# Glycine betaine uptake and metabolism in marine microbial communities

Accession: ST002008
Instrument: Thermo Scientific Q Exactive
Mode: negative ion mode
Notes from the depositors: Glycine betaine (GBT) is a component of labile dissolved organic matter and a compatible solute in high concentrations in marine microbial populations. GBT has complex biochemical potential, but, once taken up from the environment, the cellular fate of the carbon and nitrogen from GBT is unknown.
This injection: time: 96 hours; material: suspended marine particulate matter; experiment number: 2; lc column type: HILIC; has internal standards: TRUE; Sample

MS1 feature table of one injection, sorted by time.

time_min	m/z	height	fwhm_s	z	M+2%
21.19	117.0182	1.2e5	16	-	-
21.21	60.8695	6.8e5	17	-	-
21.21	61.0050	2.8e5	34	-	-
21.23	61.0091	2.0e5	21	-	-
21.26	129.0294	1.2e5	15	-	-
21.29	134.9808	1.3e5	25	-	-
21.29	112.9844	9.2e4	13	-	-
21.30	227.8829	2.2e5	33	-	-
21.30	105.9346	1.5e5	9	-	-
21.34	123.9008	1.4e5	9	-	-
21.37	100.9844	3.7e5	26	-	-
21.37	265.9102	1.9e5	14	-	-
21.37	216.0886	1.9e5	11	-	-
21.37	89.0232	1.5e5	9	-	-
21.37	191.0932	1.3e5	15	-	-
21.37	236.9143	1.2e5	9	-	-
21.37	115.0137	1.1e5	9	-	-
21.38	121.0284	3.1e5	9	-	-
21.38	80.0104	1.6e5	17	-	-
21.38	108.0384	1.4e5	15	-	-
21.38	160.0620	1.2e5	9	-	-
21.38	225.0891	1.1e5	12	-	-
21.38	85.0282	1.0e5	9	-	-
21.38	92.0323	9.7e4	7	-	-
21.38	339.9041	9.7e4	7	-	-
21.40	107.0432	3.5e5	12	-	-
21.40	315.8836	9.6e4	9	-	-
21.40	185.0822	9.3e4	9	-	-
21.41	147.0302	1.2e5	6	-	-
21.41	228.0888	1.1e5	7	-	-
21.41	133.9840	1.1e5	6	-	-
21.41	168.0407	9.2e4	6	-	-
21.43	172.0621	2.0e5	9	-	-
21.43	100.0392	2.0e5	26	-	-
21.43	63.9994	1.9e5	12	-	-
21.43	184.0621	1.3e5	8	-	-
21.43	188.0570	1.2e5	7	-	-
21.45	198.0779	2.0e5	9	-	-
21.45	165.0774	1.6e5	6	-	-
21.45	200.0934	1.2e5	10	-	-
21.45	230.1044	1.1e5	9	-	-
21.45	157.0113	1.1e5	8	-	-
21.46	60.8695	6.7e5	5	-	-
21.46	61.0274	2.2e5	6	-	-
21.46	162.0776	9.4e4	9	-	-
21.48	227.8787	1.8e5	24	-	-
21.48	346.8770	9.5e4	8	-	-
